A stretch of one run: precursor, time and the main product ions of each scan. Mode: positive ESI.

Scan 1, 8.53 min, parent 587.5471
{"mzs": [104.963,134.977,158.942,172.960,186.974,286.972,515.469,519.256,520.267,521.262,585.357,585.460,585.536,587.547],
 "intensities": [4.3,2.3,3.6,5.1,3.9,2.0,2.0,40.0,12.5,3.7,2.4,4.5,3.9,100.0]}

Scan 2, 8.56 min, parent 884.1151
{"mzs": [172.956,240.952,551.367,685.431,699.477,757.526,786.533,869.094,869.351,869.607,869.853,880.609,880.861,884.111],
 "intensities": [7.6,8.6,8.3,9.4,12.1,9.5,7.9,9.9,27.0,21.7,18.4,8.5,11.6,100.0]}

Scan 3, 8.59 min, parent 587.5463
{"mzs": [90.946,104.964,132.963,176.046,186.977,240.950,519.256,520.264,521.253,585.338,585.442,585.531,587.546],
 "intensities": [2.9,4.3,1.9,3.3,4.1,2.1,41.2,14.8,2.6,2.8,3.5,6.8,100.0]}

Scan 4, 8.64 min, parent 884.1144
{"mzs": [104.962,473.973,493.319,513.008,570.716,609.740,758.522,869.097,869.356,869.600,869.854,870.110,880.604,884.113],
 "intensities": [6.1,6.1,7.0,6.1,7.1,7.2,6.0,9.2,15.7,19.3,10.1,9.0,10.5,100.0]}

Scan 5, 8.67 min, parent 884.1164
{"mzs": [409.253,416.265,435.282,474.315,493.654,551.696,786.539,869.357,869.605,869.856,870.099,870.363,880.609,884.117],
 "intensities": [6.9,6.6,6.6,6.6,8.4,7.1,6.5,22.2,17.5,9.6,14.1,9.9,8.8,100.0]}

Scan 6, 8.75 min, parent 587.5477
{"mzs": [90.946,104.963,156.977,158.942,172.960,176.046,186.974,519.260,520.260,585.532,587.549],
 "intensities": [4.8,6.9,2.5,2.0,7.4,4.3,2.3,40.4,14.8,23.5,100.0]}

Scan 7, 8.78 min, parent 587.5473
{"mzs": [90.945,104.964,162.027,166.988,172.958,175.013,186.976,240.947,519.258,520.259,521.263,585.529,587.546],
 "intensities": [2.3,3.7,2.4,2.0,7.3,1.8,3.1,2.7,33.5,14.2,2.7,21.7,100.0]}

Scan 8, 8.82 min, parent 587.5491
{"mzs": [104.965,172.959,175.014,176.047,176.992,186.977,209.925,254.971,268.984,519.258,520.261,521.263,585.533,587.548],
 "intensities": [7.2,3.2,2.8,2.7,2.5,4.2,2.7,2.7,2.5,39.5,17.1,3.6,22.5,100.0]}

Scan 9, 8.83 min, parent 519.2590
{"mzs": [104.963,172.960,175.014,176.048,195.080,237.095,251.108,286.977,349.162,368.975,371.150,447.411,517.367,519.258],
 "intensities": [7.7,2.9,2.0,2.6,2.0,2.3,2.1,3.2,2.3,2.0,2.2,2.0,9.1,100.0]}

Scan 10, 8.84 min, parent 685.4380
{"mzs": [685.438],
 "intensities": [100.0]}

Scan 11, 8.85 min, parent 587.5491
{"mzs": [104.964,132.964,156.968,172.962,175.015,176.046,186.980,254.966,519.258,520.261,522.264,585.529,587.548],
 "intensities": [5.9,2.8,2.6,5.5,3.9,4.5,4.3,3.1,32.1,15.0,2.4,21.1,100.0]}

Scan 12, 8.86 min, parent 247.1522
{"mzs": [83.030,107.034,124.061,125.063,148.064,165.091],
 "intensities": [4.9,5.9,100.0,11.3,21.7,8.1]}

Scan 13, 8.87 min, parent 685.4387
{"mzs": [685.438],
 "intensities": [100.0]}

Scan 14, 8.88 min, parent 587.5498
{"mzs": [104.963,155.989,158.942,172.962,175.016,176.046,186.978,254.969,514.450,519.257,520.265,521.267,585.532,587.548],
 "intensities": [5.4,2.3,2.2,3.5,2.6,2.9,4.1,3.1,2.0,35.4,12.2,2.3,18.5,100.0]}

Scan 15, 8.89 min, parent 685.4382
{"mzs": [685.439],
 "intensities": [100.0]}

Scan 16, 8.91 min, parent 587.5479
{"mzs": [90.945,104.965,158.941,172.960,176.047,176.993,186.972,519.258,520.265,521.269,585.536,587.547],
 "intensities": [5.8,8.1,2.5,3.8,2.6,2.1,3.2,40.2,15.5,4.3,19.5,100.0]}

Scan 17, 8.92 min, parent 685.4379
{"mzs": [685.438],
 "intensities": [100.0]}

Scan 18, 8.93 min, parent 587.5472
{"mzs": [90.947,104.964,132.963,172.963,176.043,186.974,323.149,437.190,519.260,520.265,521.266,584.512,585.529,587.548],
 "intensities": [4.0,7.5,2.3,4.2,3.4,5.6,2.6,2.7,39.9,17.9,3.8,3.3,16.9,100.0]}

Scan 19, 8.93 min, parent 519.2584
{"mzs": [90.947,104.964,132.963,148.959,176.045,186.973,195.042,209.060,517.315,517.371,519.260],
 "intensities": [2.1,6.1,2.1,2.3,3.8,3.1,1.9,2.3,1.8,3.0,100.0]}

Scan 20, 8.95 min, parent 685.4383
{"mzs": [685.437],
 "intensities": [100.0]}

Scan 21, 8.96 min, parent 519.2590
{"mzs": [104.965,118.946,123.088,148.958,158.941,172.958,176.046,301.196,517.371,519.259],
 "intensities": [10.1,1.9,2.0,2.4,2.4,3.2,2.7,2.4,4.3,100.0]}

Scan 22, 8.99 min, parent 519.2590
{"mzs": [90.946,104.965,140.948,172.959,175.014,176.045,176.991,517.366,519.259],
 "intensities": [2.5,4.3,1.9,5.5,1.8,4.7,2.0,3.9,100.0]}

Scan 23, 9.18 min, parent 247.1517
{"mzs": [83.029,107.033,124.061,125.065,148.064,165.093],
 "intensities": [5.8,9.1,100.0,10.3,26.6,5.1]}

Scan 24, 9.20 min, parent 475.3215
{"mzs": [90.946,104.965,107.941,158.942,172.958,175.012,176.045,184.869,186.975,240.951,254.964,257.942,268.983,475.320],
 "intensities": [6.3,25.8,3.2,2.8,18.2,2.7,3.3,6.2,10.7,3.5,4.0,2.0,2.5,100.0]}

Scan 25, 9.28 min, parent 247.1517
{"mzs": [83.029,107.032,124.061,125.064,148.064,165.092],
 "intensities": [4.0,10.1,100.0,4.1,25.4,7.0]}

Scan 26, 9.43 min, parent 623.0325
{"mzs": [289.931,331.944,351.949,393.964,413.969,415.965,455.981,457.979,475.989,477.985,540.003,541.004,558.015,623.032],
 "intensities": [8.4,11.4,10.8,26.1,14.7,11.9,18.3,7.4,22.4,35.8,100.0,8.2,33.6,76.2]}

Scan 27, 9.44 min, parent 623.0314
{"mzs": [289.932,331.943,351.951,393.963,413.971,415.965,455.983,457.978,475.989,477.985,540.003,541.007,558.015,623.031],
 "intensities": [8.8,16.7,11.7,27.9,16.8,16.6,25.5,8.1,26.2,42.1,100.0,10.1,35.3,81.0]}

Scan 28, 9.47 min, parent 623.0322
{"mzs": [289.930,331.944,351.951,393.963,413.971,415.966,455.982,457.975,475.990,477.984,540.004,541.007,558.015,623.031],
 "intensities": [6.5,13.7,10.7,25.5,16.3,15.4,19.0,6.2,24.6,41.9,100.0,9.8,36.0,88.8]}

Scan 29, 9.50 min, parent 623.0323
{"mzs": [289.931,331.944,351.951,393.963,413.968,415.966,455.982,457.981,475.989,477.986,540.004,541.006,558.015,623.031],
 "intensities": [8.0,14.1,9.5,29.0,15.0,15.2,20.8,5.2,24.5,40.8,100.0,9.3,33.4,84.0]}

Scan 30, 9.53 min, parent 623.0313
{"mzs": [289.930,290.916,331.944,351.950,393.964,413.971,415.965,455.983,475.989,477.984,540.003,541.006,558.015,623.031],
 "intensities": [7.1,5.6,12.5,9.3,25.0,13.9,14.6,21.5,22.8,37.1,100.0,8.7,31.5,81.2]}

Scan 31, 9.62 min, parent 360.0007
{"mzs": [98.946,116.958,129.076,134.972,216.932,234.947,250.961,252.954,256.950,274.962,292.972,299.040,310.983,317.051],
 "intensities": [18.9,12.5,7.5,9.1,8.9,7.4,6.8,11.0,45.4,60.4,100.0,7.7,7.1,8.3]}

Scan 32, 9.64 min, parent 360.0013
{"mzs": [98.947,116.958,120.054,129.077,216.933,234.947,252.954,256.950,270.965,274.961,292.975,310.990,317.050,319.037],
 "intensities": [16.2,9.7,8.0,7.2,8.0,9.8,17.7,50.5,6.8,69.7,100.0,6.9,15.0,9.5]}

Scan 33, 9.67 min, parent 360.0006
{"mzs": [98.947,110.044,116.959,120.055,252.958,256.951,270.966,274.962,275.963,278.955,292.973,299.037,317.047,318.054],
 "intensities": [23.4,10.8,10.5,9.3,10.5,36.4,6.2,65.4,6.4,6.7,100.0,6.4,9.7,8.1]}

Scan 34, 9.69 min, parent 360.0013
{"mzs": [98.948,110.044,116.960,129.077,216.931,232.951,234.945,250.960,252.952,256.950,260.946,274.962,292.974,319.039],
 "intensities": [25.2,22.7,12.6,9.0,13.9,10.0,11.7,11.9,11.0,38.8,12.0,49.7,100.0,12.3]}

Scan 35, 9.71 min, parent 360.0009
{"mzs": [70.031,98.947,110.044,116.961,129.078,130.977,234.940,250.958,252.960,256.951,274.961,292.973,317.048,319.042],
 "intensities": [8.8,15.6,23.0,7.8,8.5,12.1,7.7,8.5,10.2,19.6,55.2,100.0,27.3,8.9]}

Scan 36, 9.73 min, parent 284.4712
{"mzs": [70.032,110.044,112.059,115.059,116.959,156.054,169.076,185.083,207.106,211.101,212.105,217.091,228.130,235.103],
 "intensities": [15.0,100.0,9.9,6.9,7.4,44.0,8.6,7.5,7.5,42.5,8.9,7.0,14.4,20.4]}

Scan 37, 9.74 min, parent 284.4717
{"mzs": [70.031,83.030,110.044,156.053,166.038,169.082,185.084,207.106,211.101,217.092,228.129,231.108,235.104,253.114],
 "intensities": [13.1,9.3,100.0,54.4,12.0,10.0,15.1,12.8,66.5,10.9,16.9,10.2,35.6,10.0]}

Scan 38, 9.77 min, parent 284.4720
{"mzs": [70.033,98.947,110.044,112.060,152.048,156.055,162.081,185.083,207.106,211.101,228.129,231.108,235.102,253.115],
 "intensities": [8.1,6.1,100.0,6.9,8.5,40.9,12.8,8.2,12.5,48.6,12.9,9.7,27.3,7.0]}

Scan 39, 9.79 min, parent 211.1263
{"mzs": [70.032,72.010,83.029,86.066,93.015,98.030,110.043,114.064,138.103,153.043,154.051,156.054,183.129,211.125],
 "intensities": [45.4,12.2,14.7,16.9,29.3,23.7,100.0,20.5,40.0,11.6,45.7,12.2,21.9,41.6]}

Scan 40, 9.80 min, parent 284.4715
{"mzs": [70.032,110.044,111.047,152.049,156.055,162.079,169.079,185.082,207.105,211.101,217.092,228.129,231.107,235.102],
 "intensities": [16.1,100.0,8.5,7.4,45.7,10.2,7.1,8.4,6.2,44.8,6.3,11.4,10.0,27.0]}

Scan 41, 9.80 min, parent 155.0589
{"mzs": [70.031,70.909,70.923,72.904,82.033,90.916,98.029,98.946,99.064,127.062,132.932,142.930,150.945,155.059],
 "intensities": [33.3,7.3,19.5,100.0,19.5,16.4,7.3,12.9,7.2,15.0,30.3,11.9,37.8,49.1]}

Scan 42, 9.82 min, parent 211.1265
{"mzs": [70.032,83.029,86.065,93.015,98.031,110.044,114.064,138.103,150.947,153.044,154.052,156.054,183.129,211.126],
 "intensities": [54.3,15.9,16.8,14.9,39.5,100.0,31.4,45.7,13.3,18.9,56.1,13.9,18.0,29.8]}

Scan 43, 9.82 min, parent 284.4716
{"mzs": [70.032,95.031,110.044,152.048,156.054,162.079,166.039,185.083,207.104,211.101,217.089,228.127,231.110,235.102],
 "intensities": [15.4,7.9,100.0,5.6,44.5,10.9,7.1,7.4,9.4,47.2,9.6,9.9,7.3,27.1]}

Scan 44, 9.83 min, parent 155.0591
{"mzs": [70.031,70.925,72.904,82.033,90.918,98.031,109.048,113.936,127.063,132.934,133.936,142.932,150.945,155.059],
 "intensities": [22.8,16.5,100.0,18.8,37.7,30.0,9.3,9.1,19.7,33.8,9.6,10.8,28.6,41.3]}

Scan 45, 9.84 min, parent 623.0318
{"mzs": [289.931,331.944,351.951,393.964,413.971,415.966,455.983,457.978,475.990,477.985,540.004,541.005,558.016,623.031],
 "intensities": [8.3,14.7,10.2,26.1,15.8,13.9,21.2,7.5,25.0,42.8,100.0,10.3,35.4,77.3]}

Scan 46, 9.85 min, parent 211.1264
{"mzs": [70.032,86.065,93.016,98.031,110.043,114.063,132.934,138.103,152.048,154.052,155.131,156.055,183.129,211.126],
 "intensities": [100.0,24.4,14.9,64.2,82.1,34.3,24.4,52.8,14.9,74.3,25.0,17.0,40.3,50.7]}

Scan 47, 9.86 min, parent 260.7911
{"mzs": [70.032,98.946,110.043,111.048,116.959,134.972,139.976,152.985,156.054,158.976,176.986,194.999,207.107,235.103],
 "intensities": [15.6,100.0,75.6,8.6,48.0,18.5,8.1,11.1,33.4,10.3,12.2,9.3,11.2,13.9]}

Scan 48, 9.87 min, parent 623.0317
{"mzs": [289.931,331.944,351.951,393.963,413.970,415.966,455.982,457.978,475.989,477.985,540.004,541.006,558.014,623.031],
 "intensities": [8.3,13.1,10.9,25.6,14.5,13.2,20.9,6.7,22.7,37.3,100.0,8.6,33.1,71.5]}

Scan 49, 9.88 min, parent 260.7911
{"mzs": [70.032,98.946,110.043,111.048,116.959,134.971,139.977,156.055,162.081,166.039,176.988,194.998,207.109,235.104],
 "intensities": [12.1,100.0,72.1,6.6,31.7,21.0,6.2,30.1,16.2,6.2,9.5,9.2,10.0,23.5]}

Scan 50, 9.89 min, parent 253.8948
{"mzs": [70.031,83.029,84.051,98.946,110.044,116.959,129.076,132.933,150.945,155.952,156.054,173.963,176.098,231.110],
 "intensities": [35.0,11.9,20.5,26.8,100.0,13.1,13.1,34.4,50.8,30.6,37.7,28.9,17.7,23.2]}

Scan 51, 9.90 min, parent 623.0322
{"mzs": [289.931,331.944,351.951,393.963,413.970,415.965,455.983,457.978,475.989,477.985,540.004,541.006,558.015,623.031],
 "intensities": [7.3,15.2,9.4,24.6,16.2,14.8,23.3,6.6,24.4,38.0,100.0,7.9,32.9,70.8]}

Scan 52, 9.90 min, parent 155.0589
{"mzs": [70.032,70.925,72.904,82.034,90.917,98.029,99.061,100.914,127.061,132.933,142.930,150.944,153.046,155.058],
 "intensities": [42.3,8.7,100.0,32.9,23.7,14.4,12.7,11.0,16.3,30.8,15.8,38.5,7.8,30.4]}

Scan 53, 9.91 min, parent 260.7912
{"mzs": [70.031,98.946,110.043,112.059,116.959,134.972,152.983,156.054,158.977,162.081,176.986,194.997,207.104,235.103],
 "intensities": [8.6,100.0,74.8,7.5,36.0,15.5,8.4,32.3,7.7,10.2,11.2,10.9,6.5,14.2]}

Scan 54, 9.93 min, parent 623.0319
{"mzs": [289.931,331.944,351.952,393.963,413.970,415.967,455.983,457.979,475.990,477.985,540.004,541.007,558.014,623.032],
 "intensities": [8.7,12.7,10.3,23.3,14.1,13.3,19.8,6.5,21.5,38.4,100.0,9.6,32.4,76.1]}

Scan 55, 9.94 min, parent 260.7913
{"mzs": [70.031,98.946,110.044,112.059,116.959,134.971,152.984,156.054,158.976,162.081,176.987,194.999,207.107,235.102],
 "intensities": [9.4,100.0,63.6,10.5,49.5,23.8,8.6,25.2,9.2,12.0,10.5,12.5,9.5,25.9]}

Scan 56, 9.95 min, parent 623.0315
{"mzs": [289.931,331.944,351.951,393.963,413.970,415.966,455.983,457.978,475.989,477.985,540.003,541.005,558.014,623.031],
 "intensities": [8.5,13.5,10.5,26.7,17.9,15.3,22.0,7.8,26.0,40.1,100.0,9.3,33.5,74.5]}

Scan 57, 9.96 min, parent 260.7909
{"mzs": [70.033,98.946,110.043,116.959,134.971,152.983,156.054,162.082,166.040,176.988,195.068,200.960,235.103,253.112],
 "intensities": [6.5,100.0,34.6,36.0,16.6,10.9,17.9,8.9,9.0,11.1,6.4,7.0,21.2,5.4]}

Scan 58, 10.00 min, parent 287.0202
{"mzs": [70.032,83.030,84.051,93.015,95.030,110.043,156.054,162.083,166.039,169.075,185.084,211.102,231.109,235.102],
 "intensities": [10.0,9.8,11.1,14.8,9.1,100.0,29.6,21.7,11.4,12.5,7.7,37.9,9.6,19.5]}

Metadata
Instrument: impact HD
Preparation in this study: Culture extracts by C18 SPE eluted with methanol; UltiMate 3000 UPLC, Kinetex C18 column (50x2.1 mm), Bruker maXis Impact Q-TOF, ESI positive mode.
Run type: pooled QC
Data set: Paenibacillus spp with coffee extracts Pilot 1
